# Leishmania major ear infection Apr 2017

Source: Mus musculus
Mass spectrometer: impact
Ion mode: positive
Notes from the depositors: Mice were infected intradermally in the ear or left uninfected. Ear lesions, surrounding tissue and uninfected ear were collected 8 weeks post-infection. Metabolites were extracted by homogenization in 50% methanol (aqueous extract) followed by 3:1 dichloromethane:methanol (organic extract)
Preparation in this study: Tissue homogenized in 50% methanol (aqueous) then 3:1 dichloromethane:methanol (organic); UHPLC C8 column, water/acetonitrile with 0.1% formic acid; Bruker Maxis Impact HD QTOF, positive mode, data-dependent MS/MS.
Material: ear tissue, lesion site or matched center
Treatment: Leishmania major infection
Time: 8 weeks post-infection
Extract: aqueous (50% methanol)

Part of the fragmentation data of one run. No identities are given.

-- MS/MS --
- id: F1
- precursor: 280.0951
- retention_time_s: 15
84.086 ... 33
86.103 ... 390
103.049 ... 21
104.114 ... 479
146.986 ... 49
176.985 ... 25
184.019 ... 29
221.023 ... 1000
222.026 ... 43
280.096 ... 339

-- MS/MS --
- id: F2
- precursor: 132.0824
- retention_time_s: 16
86.081 ... 31
87.063 ... 124
87.086 ... 81
90.062 ... 1000
102.100 ... 51
114.073 ... 49
116.077 ... 20
132.083 ... 888

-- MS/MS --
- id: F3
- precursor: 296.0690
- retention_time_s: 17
86.104 ... 1000
87.107 ... 78
104.113 ... 989
105.119 ... 45
147.117 ... 55
169.990 ... 79
180.907 ... 78
184.013 ... 45
236.994 ... 502
296.068 ... 866

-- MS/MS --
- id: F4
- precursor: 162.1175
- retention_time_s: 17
84.051 ... 74
85.036 ... 308
86.042 ... 20
102.072 ... 23
102.098 ... 296
103.046 ... 401
103.102 ... 19
104.049 ... 17
121.037 ... 17
162.117 ... 1000

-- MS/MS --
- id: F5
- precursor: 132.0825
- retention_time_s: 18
86.076 ... 32
86.104 ... 113
87.063 ... 147
87.085 ... 59
90.062 ... 1000
91.066 ... 50
102.097 ... 86
114.073 ... 89
115.055 ... 28
132.083 ... 924

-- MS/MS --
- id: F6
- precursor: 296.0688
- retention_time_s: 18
86.103 ... 868
104.113 ... 935
105.117 ... 130
148.007 ... 78
159.031 ... 51
169.992 ... 117
180.910 ... 78
193.111 ... 51
236.996 ... 337
296.068 ... 1000

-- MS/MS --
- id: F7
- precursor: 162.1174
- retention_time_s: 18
84.051 ... 97
84.087 ... 26
85.035 ... 305
86.038 ... 16
102.097 ... 250
103.046 ... 317
104.033 ... 19
116.078 ... 15
156.984 ... 23
162.118 ... 1000

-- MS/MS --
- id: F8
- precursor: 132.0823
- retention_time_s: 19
84.085 ... 27
86.104 ... 543
87.048 ... 22
87.062 ... 108
87.086 ... 69
87.105 ... 23
90.062 ... 1000
114.072 ... 86
116.078 ... 56
132.083 ... 958

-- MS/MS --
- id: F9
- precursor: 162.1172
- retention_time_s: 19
84.051 ... 122
84.088 ... 51
85.021 ... 29
85.036 ... 166
100.033 ... 29
102.073 ... 22
102.097 ... 173
103.046 ... 269
144.073 ... 24
162.117 ... 1000

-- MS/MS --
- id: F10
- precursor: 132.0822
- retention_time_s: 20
86.104 ... 1000
87.063 ... 113
87.084 ... 56
87.105 ... 36
90.062 ... 688
91.065 ... 20
102.098 ... 27
114.072 ... 48
116.075 ... 32
132.082 ... 643

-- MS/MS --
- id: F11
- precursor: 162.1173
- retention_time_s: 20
84.052 ... 261
85.035 ... 285
98.062 ... 13
102.068 ... 26
102.098 ... 204
103.046 ... 255
116.077 ... 45
130.055 ... 38
130.100 ... 16
162.118 ... 1000

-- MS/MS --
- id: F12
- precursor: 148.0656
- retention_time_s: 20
84.052 ... 1000
84.088 ... 602
85.036 ... 21
85.091 ... 28
102.061 ... 82
130.056 ... 110
130.091 ... 36
148.066 ... 33

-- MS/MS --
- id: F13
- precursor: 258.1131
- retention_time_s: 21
86.104 ... 792
98.991 ... 397
104.113 ... 398
116.998 ... 34
123.063 ... 35
125.006 ... 1000
132.106 ... 58
166.068 ... 39
184.078 ... 367
258.113 ... 253

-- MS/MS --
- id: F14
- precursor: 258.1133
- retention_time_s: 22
86.103 ... 936
87.105 ... 56
98.990 ... 522
104.114 ... 503
123.062 ... 72
125.006 ... 1000
137.052 ... 68
143.016 ... 64
184.078 ... 425
258.111 ... 314

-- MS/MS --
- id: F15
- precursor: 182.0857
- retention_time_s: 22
91.061 ... 1000
92.063 ... 85
95.057 ... 373
105.048 ... 94
107.053 ... 86
119.055 ... 444
123.051 ... 533
136.081 ... 738
147.050 ... 81
165.058 ... 104

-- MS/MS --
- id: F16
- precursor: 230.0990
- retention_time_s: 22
86.103 ... 118
94.060 ... 62
100.027 ... 124
116.078 ... 53
118.092 ... 62
127.038 ... 1000
142.091 ... 58
143.032 ... 122
186.111 ... 126
230.096 ... 62

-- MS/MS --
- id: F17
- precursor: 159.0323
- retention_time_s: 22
76.932 ... 221
83.055 ... 769
84.052 ... 529
85.037 ... 269
101.067 ... 1000
102.989 ... 135
115.058 ... 250
140.993 ... 260
144.070 ... 183
154.944 ... 163

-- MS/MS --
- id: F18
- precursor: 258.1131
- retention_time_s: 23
86.104 ... 978
98.990 ... 381
104.113 ... 448
116.999 ... 56
123.061 ... 116
125.005 ... 1000
132.108 ... 106
143.017 ... 72
184.079 ... 412
258.111 ... 191

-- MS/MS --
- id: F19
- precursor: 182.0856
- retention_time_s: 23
91.061 ... 1000
92.065 ... 89
95.056 ... 384
105.052 ... 87
107.054 ... 71
119.055 ... 551
123.050 ... 625
136.081 ... 698
147.049 ... 80
165.057 ... 80

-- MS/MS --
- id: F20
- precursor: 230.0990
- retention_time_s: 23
83.068 ... 87
86.012 ... 83
86.104 ... 132
95.064 ... 101
100.030 ... 126
118.092 ... 158
127.038 ... 1000
128.041 ... 108
142.091 ... 134
143.031 ... 111

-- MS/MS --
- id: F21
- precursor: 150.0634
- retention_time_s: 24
84.051 ... 518
84.966 ... 207
85.036 ... 244
85.055 ... 977
87.032 ... 845
91.030 ... 101
102.062 ... 464
104.060 ... 591
133.037 ... 1000
150.065 ... 233

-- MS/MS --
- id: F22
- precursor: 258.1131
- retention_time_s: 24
86.104 ... 952
87.108 ... 78
98.991 ... 586
104.113 ... 603
123.060 ... 113
125.005 ... 1000
132.108 ... 94
137.048 ... 85
184.078 ... 398
258.114 ... 159

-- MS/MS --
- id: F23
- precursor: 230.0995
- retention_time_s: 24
83.068 ... 83
86.103 ... 141
94.060 ... 130
100.029 ... 159
127.038 ... 1000
128.038 ... 86
142.090 ... 88
171.029 ... 74
190.967 ... 78
230.102 ... 91

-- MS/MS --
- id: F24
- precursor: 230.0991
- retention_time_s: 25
83.068 ... 66
86.104 ... 95
94.060 ... 96
100.028 ... 221
118.093 ... 70
127.038 ... 1000
128.040 ... 143
142.091 ... 213
186.108 ... 106
230.099 ... 81

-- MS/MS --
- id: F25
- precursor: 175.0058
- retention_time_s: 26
84.053 ... 358
84.967 ... 1000
86.010 ... 195
87.000 ... 321
110.977 ... 181
113.081 ... 270
121.040 ... 228
130.037 ... 195
134.050 ... 214
170.969 ... 228

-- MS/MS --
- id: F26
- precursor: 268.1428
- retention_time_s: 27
86.103 ... 150
90.063 ... 59
94.047 ... 46
110.039 ... 50
119.041 ... 69
132.081 ... 121
137.051 ... 1000
138.053 ... 68
139.055 ... 36
154.941 ... 41

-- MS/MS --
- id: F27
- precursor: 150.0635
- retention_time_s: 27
84.050 ... 470
84.968 ... 111
85.055 ... 376
87.035 ... 285
102.062 ... 245
103.061 ... 117
104.057 ... 611
133.036 ... 1000
146.997 ... 148
150.063 ... 335

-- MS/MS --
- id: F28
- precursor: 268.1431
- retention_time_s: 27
86.104 ... 189
90.062 ... 67
110.042 ... 103
119.042 ... 51
132.082 ... 69
132.107 ... 37
137.051 ... 1000
138.055 ... 80
154.947 ... 32
190.967 ... 37

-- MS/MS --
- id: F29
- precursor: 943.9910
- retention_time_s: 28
84.088 ... 173
104.113 ... 355
159.031 ... 306
175.003 ... 179
186.112 ... 186
201.938 ... 199
280.095 ... 189
296.070 ... 186
680.096 ... 193
943.991 ... 1000

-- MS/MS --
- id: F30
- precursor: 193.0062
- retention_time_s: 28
84.965 ... 203
86.102 ... 1000
100.998 ... 383
104.019 ... 110
122.068 ... 114
132.105 ... 103
146.031 ... 103
158.040 ... 128
163.975 ... 138
167.968 ... 114

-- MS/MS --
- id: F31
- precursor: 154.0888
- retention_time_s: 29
81.015 ... 107
82.048 ... 106
93.013 ... 75
93.052 ... 80
110.040 ... 1000
110.076 ... 87
111.043 ... 54
124.026 ... 60
136.018 ... 206
137.050 ... 79

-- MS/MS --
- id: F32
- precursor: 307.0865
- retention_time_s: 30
76.029 ... 230
84.051 ... 1000
85.047 ... 159
86.105 ... 83
130.056 ... 142
131.050 ... 86
142.036 ... 67
177.037 ... 93
185.042 ... 103
231.045 ... 68

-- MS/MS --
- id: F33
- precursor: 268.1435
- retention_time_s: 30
86.104 ... 201
110.040 ... 92
119.038 ... 39
132.082 ... 27
132.106 ... 22
137.051 ... 1000
138.053 ... 111
139.056 ... 22
152.060 ... 27
190.967 ... 40

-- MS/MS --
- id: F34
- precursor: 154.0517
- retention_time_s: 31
81.016 ... 84
82.049 ... 127
83.070 ... 28
93.014 ... 34
97.014 ... 32
110.042 ... 1000
110.078 ... 47
111.044 ... 93
128.050 ... 65
136.019 ... 149

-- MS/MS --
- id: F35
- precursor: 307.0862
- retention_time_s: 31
76.029 ... 292
84.052 ... 1000
85.047 ... 174
86.103 ... 78
130.056 ... 238
131.051 ... 112
142.037 ... 81
179.052 ... 96
185.042 ... 138
231.047 ... 126

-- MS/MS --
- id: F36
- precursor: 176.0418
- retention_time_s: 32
84.051 ... 715
84.969 ... 703
85.017 ... 504
86.013 ... 1000
95.018 ... 176
112.029 ... 402
113.066 ... 180
130.035 ... 223
153.018 ... 211
160.081 ... 648

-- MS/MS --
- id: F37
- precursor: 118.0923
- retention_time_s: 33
76.935 ... 72
77.045 ... 156
78.991 ... 102
91.064 ... 418
95.054 ... 209
103.060 ... 606
104.002 ... 78
104.057 ... 91
105.050 ... 198
118.093 ... 1000

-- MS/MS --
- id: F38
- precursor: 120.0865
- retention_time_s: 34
77.045 ... 68
78.993 ... 37
91.062 ... 189
93.074 ... 47
95.057 ... 61
97.001 ... 75
103.061 ... 1000
104.061 ... 94
105.050 ... 220
120.087 ... 833

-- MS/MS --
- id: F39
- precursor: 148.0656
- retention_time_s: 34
79.061 ... 135
84.052 ... 1000
84.086 ... 325
85.034 ... 164
85.052 ... 126
87.011 ... 53
94.072 ... 53
102.063 ... 136
103.063 ... 190
130.056 ... 80

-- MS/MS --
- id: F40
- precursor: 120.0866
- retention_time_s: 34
77.046 ... 50
91.062 ... 203
93.076 ... 66
95.055 ... 87
97.002 ... 25
103.060 ... 1000
104.066 ... 51
105.052 ... 226
118.072 ... 47
120.087 ... 623

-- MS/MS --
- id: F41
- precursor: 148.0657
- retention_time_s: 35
84.051 ... 1000
84.087 ... 260
84.968 ... 68
85.092 ... 62
95.057 ... 39
98.983 ... 47
99.010 ... 38
102.060 ... 104
102.978 ... 57
122.025 ... 107

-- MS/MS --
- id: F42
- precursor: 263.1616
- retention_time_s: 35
84.967 ... 110
85.034 ... 54
86.104 ... 1000
87.111 ... 45
120.086 ... 65
132.073 ... 46
132.106 ... 248
137.050 ... 52
154.950 ... 49
200.133 ... 78

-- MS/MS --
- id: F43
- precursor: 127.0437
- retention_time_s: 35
81.040 ... 118
84.052 ... 142
84.966 ... 1000
85.074 ... 70
95.003 ... 68
102.975 ... 361
105.006 ... 120
110.025 ... 87
110.981 ... 85
127.046 ... 173

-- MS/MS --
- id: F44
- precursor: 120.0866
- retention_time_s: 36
91.061 ... 177
93.076 ... 53
95.056 ... 89
97.003 ... 48
103.060 ... 1000
104.064 ... 63
105.051 ... 251
120.086 ... 648

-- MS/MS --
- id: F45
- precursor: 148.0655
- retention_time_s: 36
84.051 ... 1000
84.089 ... 411
84.966 ... 147
85.033 ... 77
85.092 ... 67
95.058 ... 64
102.060 ... 80
103.064 ... 119
105.053 ... 63
130.055 ... 64

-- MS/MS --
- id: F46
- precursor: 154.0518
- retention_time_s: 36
81.015 ... 56
82.048 ... 62
93.046 ... 75
104.002 ... 258
110.040 ... 1000
124.026 ... 62
128.051 ... 76
136.021 ... 157
136.044 ... 110
154.054 ... 123

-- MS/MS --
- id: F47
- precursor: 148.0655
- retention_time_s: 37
79.066 ... 142
84.052 ... 1000
84.088 ... 150
84.966 ... 442
91.061 ... 157
103.062 ... 164
105.049 ... 182
125.007 ... 142
128.993 ... 164
130.092 ... 146

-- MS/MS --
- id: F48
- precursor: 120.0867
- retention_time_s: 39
77.046 ... 63
91.061 ... 170
93.077 ... 98
95.056 ... 119
97.003 ... 56
103.061 ... 1000
104.064 ... 56
105.051 ... 190
120.087 ... 609

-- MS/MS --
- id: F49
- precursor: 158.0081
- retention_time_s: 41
79.003 ... 334
97.012 ... 540
106.997 ... 408
124.981 ... 378
125.006 ... 179
132.027 ... 152
133.073 ... 176
133.986 ... 369
142.990 ... 1000
143.986 ... 197

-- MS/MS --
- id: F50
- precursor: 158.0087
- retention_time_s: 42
79.005 ... 197
90.956 ... 94
97.013 ... 144
97.978 ... 132
104.003 ... 209
106.998 ... 140
133.067 ... 102
133.986 ... 411
142.991 ... 1000
143.991 ... 217

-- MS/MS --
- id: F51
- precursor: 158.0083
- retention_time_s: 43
79.004 ... 289
97.014 ... 550
106.999 ... 167
115.060 ... 306
117.062 ... 208
122.004 ... 178
125.009 ... 311
125.974 ... 167
142.991 ... 1000
143.989 ... 189

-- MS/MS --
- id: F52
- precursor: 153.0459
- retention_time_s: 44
94.999 ... 345
97.015 ... 238
104.002 ... 619
108.050 ... 214
110.041 ... 1000
128.050 ... 260
128.993 ... 192
134.947 ... 608
136.046 ... 221
153.047 ... 666

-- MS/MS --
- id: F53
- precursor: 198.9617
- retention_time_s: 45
89.947 ... 258
113.969 ... 172
118.927 ... 167
128.963 ... 167
134.996 ... 273
152.960 ... 187
156.969 ... 196
174.983 ... 1000
176.982 ... 325
194.994 ... 321

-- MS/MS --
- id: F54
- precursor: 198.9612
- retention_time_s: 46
84.966 ... 226
127.036 ... 264
138.965 ... 201
156.977 ... 243
174.988 ... 1000
176.981 ... 406
183.055 ... 184
190.967 ... 297
192.985 ... 260
194.993 ... 297

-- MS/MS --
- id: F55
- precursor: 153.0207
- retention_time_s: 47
82.047 ... 438
88.994 ... 251
94.998 ... 256
104.002 ... 1000
110.041 ... 769
134.948 ... 665
135.035 ... 291
136.017 ... 296
136.043 ... 325
137.044 ... 389

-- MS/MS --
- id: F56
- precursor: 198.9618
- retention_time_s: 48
84.969 ... 308
104.001 ... 166
136.935 ... 190
138.967 ... 150
140.963 ... 178
156.982 ... 277
174.980 ... 1000
176.985 ... 688
192.973 ... 427
194.992 ... 154

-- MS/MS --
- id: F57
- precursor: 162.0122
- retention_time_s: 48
79.004 ... 143
84.969 ... 443
93.075 ... 186
94.993 ... 190
103.059 ... 215
104.000 ... 494
125.996 ... 143
133.987 ... 409
142.990 ... 1000
151.997 ... 139

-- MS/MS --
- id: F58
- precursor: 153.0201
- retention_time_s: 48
79.004 ... 184
82.049 ... 316
85.993 ... 175
94.998 ... 436
104.004 ... 517
110.040 ... 1000
134.948 ... 504
135.038 ... 325
136.047 ... 222
137.040 ... 363

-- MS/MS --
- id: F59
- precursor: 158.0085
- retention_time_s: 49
79.005 ... 130
90.955 ... 98
97.014 ... 238
104.003 ... 106
106.996 ... 98
108.964 ... 74
124.981 ... 87
133.986 ... 393
142.990 ... 1000
143.991 ... 109

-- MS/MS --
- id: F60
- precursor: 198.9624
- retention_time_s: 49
76.915 ... 137
84.088 ... 137
84.967 ... 202
97.002 ... 168
136.935 ... 165
156.977 ... 188
174.979 ... 1000
176.979 ... 272
192.984 ... 179
194.991 ... 241
